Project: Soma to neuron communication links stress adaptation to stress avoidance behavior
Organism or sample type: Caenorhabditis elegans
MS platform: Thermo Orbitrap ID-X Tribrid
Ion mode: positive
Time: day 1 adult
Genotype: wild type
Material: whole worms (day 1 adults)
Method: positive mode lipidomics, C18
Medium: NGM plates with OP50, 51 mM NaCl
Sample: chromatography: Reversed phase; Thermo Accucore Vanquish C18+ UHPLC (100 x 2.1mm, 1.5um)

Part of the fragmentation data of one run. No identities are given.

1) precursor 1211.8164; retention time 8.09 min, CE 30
146.9820|22
184.0726|100
701.8649|20
832.6423|25

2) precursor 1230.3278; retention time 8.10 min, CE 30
184.0741|100
694.4609|53

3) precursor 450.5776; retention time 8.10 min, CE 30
66.1882|94
74.0779|89
77.6203|91
116.5453|100

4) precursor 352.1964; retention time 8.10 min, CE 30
127.0741|89
130.1214|100
252.0675|85

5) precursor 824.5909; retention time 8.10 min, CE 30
184.0732|100
766.5349|5

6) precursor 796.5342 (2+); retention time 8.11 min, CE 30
184.0731|100
185.0781|9
186.0770|4
225.9666|4
438.2619|4
524.3154|15
597.4865|4
605.4540|12
606.4583|5
643.4693|12
644.4718|5
644.6127|4
729.4463|5
766.5270|4
767.4592|5
788.5156|7
826.5252|7

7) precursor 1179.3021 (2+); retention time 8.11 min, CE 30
173.9409|6
184.0731|100
268.9566|5
452.0983|6
524.3173|18
525.3196|5
605.4562|18
606.4622|11
644.4758|7
730.4522|8
735.6873|5
788.5204|15
789.5345|10
1369.4679|6
2115.8413|6
2239.4429|7

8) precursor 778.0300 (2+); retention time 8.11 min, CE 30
184.0732|100
524.3161|3
594.4567|5
605.4522|7
606.4616|3
718.4515|2
729.4487|4
788.5205|3
789.5218|3

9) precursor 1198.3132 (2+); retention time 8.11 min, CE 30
184.0736|100
306.1568|11
406.8763|11
487.9294|11
524.3091|25
525.3193|17
527.2000|14
643.4734|14

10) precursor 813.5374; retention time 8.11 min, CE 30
86.0961|19
126.0059|11
146.9824|32
184.0731|100
201.1643|15
372.8382|12
409.6891|12
419.9970|13
524.3114|16
597.4865|13
631.4689|35

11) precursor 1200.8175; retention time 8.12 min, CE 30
128.0569|56
142.8705|48
157.1498|60
170.9959|52
184.0730|100

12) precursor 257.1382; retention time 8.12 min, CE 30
103.9963|100
136.8450|90
136.8661|91
138.1643|83

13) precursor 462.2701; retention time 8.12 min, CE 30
171.1675|89
210.9699|87
293.9742|100
314.9733|93
417.1731|100

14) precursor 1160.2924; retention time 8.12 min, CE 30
146.9820|18
184.0732|100
260.9474|11
305.9381|10
398.4657|10
524.3193|13
598.7339|10
605.4570|32
788.5112|15

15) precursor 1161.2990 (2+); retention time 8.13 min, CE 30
165.7204|10
184.0732|100
190.3405|11
203.7069|11
302.8091|12
524.3128|16
558.3524|11
729.4442|14
730.4543|16
788.5181|27
1132.8082|12
1398.5892|13
1863.7410|13

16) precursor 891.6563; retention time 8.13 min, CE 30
154.0686|76
283.9651|91
316.7334|100
456.5530|87
523.4620|79
774.5021|85

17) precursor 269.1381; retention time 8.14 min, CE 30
56.2175|80
67.0933|100
73.4067|82
128.0355|83
128.4328|73
227.0845|79

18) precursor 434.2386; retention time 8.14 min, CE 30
79.0020|78
88.1123|88
97.0639|100
186.9135|86

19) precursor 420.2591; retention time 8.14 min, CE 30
54.5485|98
75.6739|100
209.8766|95
221.2880|91
242.6374|87
288.6624|96

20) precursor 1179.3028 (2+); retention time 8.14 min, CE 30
184.0737|100
266.8192|16
272.4779|22
464.3206|19
524.3153|24
758.3585|18
1111.9899|18
1432.1748|19

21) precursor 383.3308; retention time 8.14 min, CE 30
55.0762|21
59.7061|23
66.1832|20
105.4025|25
147.4509|23
157.8638|20
383.3300|100

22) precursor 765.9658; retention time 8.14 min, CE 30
86.0963|3
184.0733|100

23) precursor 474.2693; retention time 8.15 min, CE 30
66.6943|94
71.2519|97
85.8229|80
88.0937|87
88.4291|88
291.3720|100

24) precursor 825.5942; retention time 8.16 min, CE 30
146.9817|39
184.0732|100
185.0776|11
337.2772|2
621.4896|5
643.4691|82
643.6060|2
682.7548|2
767.4545|17

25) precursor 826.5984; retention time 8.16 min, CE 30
93.0703|3
146.9817|59
184.0731|30
185.0780|3
337.2747|3
621.4879|8
643.4696|100
644.4720|18
767.4620|23
768.4576|4

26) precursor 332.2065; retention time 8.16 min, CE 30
50.9141|99
91.6215|87
98.9952|78
107.1696|100

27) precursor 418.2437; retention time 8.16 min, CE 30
74.0072|81
75.9070|75
109.0647|100
246.8977|67

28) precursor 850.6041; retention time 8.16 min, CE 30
134.9412|2
164.0949|3
184.0732|100
292.3039|3
778.5515|3
792.5460|6

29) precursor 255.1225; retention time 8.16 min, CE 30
51.5227|100
64.3623|81
67.4791|81
71.7383|91
117.2519|81
188.3576|86
197.0617|91
204.8175|83

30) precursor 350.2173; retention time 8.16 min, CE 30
61.8405|85
75.1961|100
84.4966|79
116.1761|82
346.8268|95

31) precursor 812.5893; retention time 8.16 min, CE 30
184.0732|100
441.3891|4
528.7822|5
754.5408|7

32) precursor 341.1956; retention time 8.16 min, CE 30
63.9735|78
65.0836|86
85.0644|85
175.8178|100
183.0612|93

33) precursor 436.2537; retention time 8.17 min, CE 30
51.0677|38
55.6147|38
95.9585|37
98.5042|35
149.0233|100
164.6045|40

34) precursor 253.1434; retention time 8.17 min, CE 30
52.3274|80
81.4598|90
95.0858|100

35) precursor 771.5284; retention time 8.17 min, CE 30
105.9564|13
131.0530|14
184.0733|100
186.0788|38
342.3860|14
355.2494|12
357.1042|11
386.1474|14

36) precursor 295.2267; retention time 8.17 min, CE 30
61.1930|86
71.2441|100
82.6196|96
133.4679|96
142.4273|87

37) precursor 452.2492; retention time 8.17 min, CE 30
71.0763|53
83.8789|60
89.0594|100
121.9230|58
133.0859|81
239.1454|62

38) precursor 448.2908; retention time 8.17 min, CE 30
50.3269|40
53.8535|34
77.5080|31
88.1122|100
88.3449|47
92.7625|34
94.8536|39
136.9945|35

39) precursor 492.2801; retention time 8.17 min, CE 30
66.0451|100
112.0112|99
180.0009|97
400.8090|99

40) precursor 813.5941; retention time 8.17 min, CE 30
86.0964|23
125.1043|4
146.9817|65
172.2230|4
184.0731|82
185.0752|4
325.2750|8
399.6855|5
609.4868|17
631.4698|100
755.4638|22

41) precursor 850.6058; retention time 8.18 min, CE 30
125.0000|4
146.9819|8
184.0525|6
184.0731|100
185.0775|10
391.4837|3
625.2743|4
669.4886|13

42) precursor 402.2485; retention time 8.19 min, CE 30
162.2276|86
317.5843|100

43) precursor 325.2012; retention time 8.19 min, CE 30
68.6705|95
70.0185|92
76.2946|91
80.4955|100
83.9372|95
244.1410|92

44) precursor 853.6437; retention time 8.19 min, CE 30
146.9822|71
184.0732|80
332.9980|20
506.9537|20
513.9371|21
584.7626|22
670.4866|100

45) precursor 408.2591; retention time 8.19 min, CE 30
61.0873|100
106.0241|93
119.0732|96
128.8640|87

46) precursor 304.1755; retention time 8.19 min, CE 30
53.4215|88
61.4071|100
67.4339|82
181.7552|97

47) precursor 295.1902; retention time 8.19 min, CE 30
64.7126|80
73.3869|78
77.3402|80
77.8936|100
79.4985|77
203.0945|80
217.4154|79

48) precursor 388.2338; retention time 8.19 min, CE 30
79.0067|30
88.1119|100
96.9990|32
108.9180|30
123.9949|27
169.0875|40

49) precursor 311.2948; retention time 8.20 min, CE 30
54.8622|85
67.4535|93
72.7801|100
79.2318|83
82.7228|80
214.5990|86

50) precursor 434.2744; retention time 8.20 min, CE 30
53.3852|93
242.9056|96
278.4955|91
291.6451|100
338.0321|98

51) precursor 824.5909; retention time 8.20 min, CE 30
123.1170|4
184.0732|100
202.1061|4
340.3206|8
624.5159|5
